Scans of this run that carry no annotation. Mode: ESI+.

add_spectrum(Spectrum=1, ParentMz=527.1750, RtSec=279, mzs=np.array([102.889, 110.993, 121.062, 132.081, 140.998, 156.081, 160.077, 188.095, 214.103, 230.048, 235.020, 258.089, 267.051, 269.754, 272.146, 273.125, 275.089, 275.159, 276.159, 277.161, 280.136, 293.173, 333.079, 364.449, 382.050, 459.014, 485.213, 525.294]), intensities=np.array([1194, 1045, 1613, 2059, 1284, 1343, 1075, 1164, 1105, 1284, 1105, 1254, 1433, 1791, 1582, 1313, 1403, 10000, 2030, 1224, 1522, 1881, 1134, 1045, 1134, 1105, 1313, 1343]))

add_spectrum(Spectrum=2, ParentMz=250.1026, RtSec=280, mzs=np.array([96.904, 105.066, 108.060, 109.101, 115.053, 127.058, 127.840, 128.059, 130.078, 131.006, 131.050, 131.089, 133.099, 135.079, 135.113, 143.982, 144.087, 145.063, 145.101, 146.071, 149.063, 149.097, 150.097, 161.095, 172.131, 175.112, 231.009, 238.941]), intensities=np.array([1404, 1608, 1375, 1375, 1462, 1550, 1433, 1462, 1550, 1404, 1901, 1521, 2397, 10000, 1578, 1345, 2397, 1930, 5645, 3625, 1433, 2954, 2076, 6636, 1666, 1550, 1375, 1521]))

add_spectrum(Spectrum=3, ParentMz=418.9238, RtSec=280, mzs=np.array([123.052, 134.076, 135.080, 140.996, 151.018, 155.972, 190.944, 200.035, 213.105, 222.109, 223.890, 226.057, 226.956, 234.075, 235.035, 247.076, 258.051, 263.146, 267.048, 288.252, 301.063, 339.989, 344.992, 347.032, 359.040, 360.021, 361.030, 362.172]), intensities=np.array([4421, 5474, 10000, 4736, 3579, 4946, 3789, 3579, 5581, 4736, 5156, 4316, 3684, 4211, 3894, 4421, 3684, 5366, 3684, 4211, 3789, 4316, 4316, 3684, 7368, 4526, 8423, 4736]))

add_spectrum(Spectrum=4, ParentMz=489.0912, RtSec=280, mzs=np.array([110.915, 114.122, 117.052, 121.064, 122.065, 130.064, 132.017, 132.080, 144.080, 156.081, 170.061, 171.088, 187.085, 199.085, 200.085, 201.097, 202.078, 215.085, 227.118, 231.781, 283.121, 295.123, 317.157, 319.139, 319.330, 330.156, 331.167, 346.158]), intensities=np.array([740, 740, 846, 10000, 1072, 1661, 740, 7344, 3853, 1163, 786, 2069, 3337, 952, 770, 770, 801, 1436, 786, 770, 1315, 1057, 1012, 1315, 786, 4517, 906, 770]))

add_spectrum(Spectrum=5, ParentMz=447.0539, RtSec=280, mzs=np.array([161.094, 165.015, 174.894, 182.820, 220.919, 234.081, 243.054, 258.982, 274.080, 281.116, 284.054, 287.138, 292.079, 302.020, 302.073, 312.025, 333.090, 334.140, 334.745, 348.093, 366.128, 390.086, 400.043, 400.804, 401.127, 437.200, 439.171, 445.206]), intensities=np.array([6391, 6720, 5246, 6884, 9343, 5082, 10000, 4754, 5739, 6227, 3771, 3442, 7541, 5411, 5899, 7870, 8686, 8193, 4589, 4261, 4918, 4918, 4918, 6720, 6884, 8034, 5899, 4425]))

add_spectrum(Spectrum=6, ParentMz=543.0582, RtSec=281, mzs=np.array([138.022, 138.050, 139.051, 185.039, 238.093, 248.918, 265.096, 266.100, 280.009, 314.091, 315.095, 315.257, 325.983, 333.084, 334.070, 334.093, 372.206, 395.482, 400.160, 424.481, 446.169, 447.167, 449.166, 454.840, 483.772, 497.379, 499.221, 515.226]), intensities=np.array([1765, 2570, 1548, 1455, 1734, 1455, 7088, 2229, 1826, 2137, 1548, 1641, 1485, 7370, 2415, 2507, 1455, 1579, 6471, 1485, 10000, 3159, 1548, 1610, 1734, 1641, 2353, 2260]))

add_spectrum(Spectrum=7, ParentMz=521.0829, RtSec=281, mzs=np.array([103.057, 116.070, 146.024, 163.051, 265.096, 266.099, 293.092, 294.089]), intensities=np.array([622, 976, 1443, 1094, 10000, 2231, 3137, 427]))

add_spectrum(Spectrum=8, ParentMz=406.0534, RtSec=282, mzs=np.array([121.064, 145.043, 146.022, 163.050, 172.907, 185.933, 220.011, 233.122, 234.114, 237.013, 263.098, 265.087, 266.101, 273.080, 282.332, 287.907, 306.948, 312.014, 321.064, 325.983, 329.027, 331.040, 340.989, 341.088, 347.692, 390.086]), intensities=np.array([3333, 3958, 5210, 4167, 5210, 3645, 3230, 3958, 4270, 4688, 4583, 10000, 4480, 5210, 4062, 3230, 5000, 5415, 4375, 2188, 5312, 3855, 4895, 3125, 521, 2812]))

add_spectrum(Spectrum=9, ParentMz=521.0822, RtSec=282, mzs=np.array([116.071, 146.023, 163.050, 265.096, 266.099, 293.091, 294.094]), intensities=np.array([546, 1425, 504, 10000, 1730, 3503, 635]))

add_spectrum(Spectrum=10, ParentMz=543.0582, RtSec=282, mzs=np.array([98.093, 121.063, 138.050, 146.025, 154.088, 157.904, 185.031, 200.142, 251.133, 252.141, 265.094, 314.049, 315.069, 330.107, 332.098, 333.083, 334.089, 372.127, 400.158, 401.166, 428.156, 446.166, 447.165, 448.173, 453.034, 499.234, 500.241, 516.217]), intensities=np.array([711, 640, 1670, 1102, 628, 616, 996, 782, 818, 913, 2181, 771, 1197, 723, 889, 5025, 948, 687, 4587, 1611, 1209, 10000, 3827, 1291, 711, 687, 687, 747]))

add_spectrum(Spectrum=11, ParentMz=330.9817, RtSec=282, mzs=np.array([95.056, 128.063, 155.056, 181.065, 184.049, 195.812, 199.908, 200.046, 201.054, 224.778, 226.287, 227.067, 228.043, 229.048, 230.056, 232.197, 237.955, 243.061, 244.067, 251.797, 255.062, 257.045, 271.056, 272.066, 284.031, 284.799, 287.086, 299.056]), intensities=np.array([1370, 1616, 1671, 1671, 2384, 1453, 1453, 3892, 6685, 1370, 1453, 3232, 2849, 4822, 2356, 1479, 1671, 2301, 3835, 1343, 1671, 8057, 1753, 10000, 5205, 1370, 3289, 3069]))

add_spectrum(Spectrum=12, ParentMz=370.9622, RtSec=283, mzs=np.array([102.069, 202.109, 221.019, 229.080, 242.982, 258.166, 262.969, 270.981, 272.060, 273.062, 274.047, 280.119, 287.010, 292.716, 294.046, 312.018, 317.072, 321.025, 325.065, 325.362, 329.038, 344.043, 347.047, 354.180]), intensities=np.array([3726, 2744, 5293, 4019, 5000, 3823, 3333, 2549, 1274, 3137, 4805, 3235, 2059, 1372, 2744, 4119, 3040, 3235, 10000, 2646, 4607, 3333, 2157, 2744]))

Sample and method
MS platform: maXis
Material: natural product library compound MLS001158986
Run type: standard
Method: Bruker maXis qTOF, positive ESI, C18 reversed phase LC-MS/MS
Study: NIH Natural Products Library
Repository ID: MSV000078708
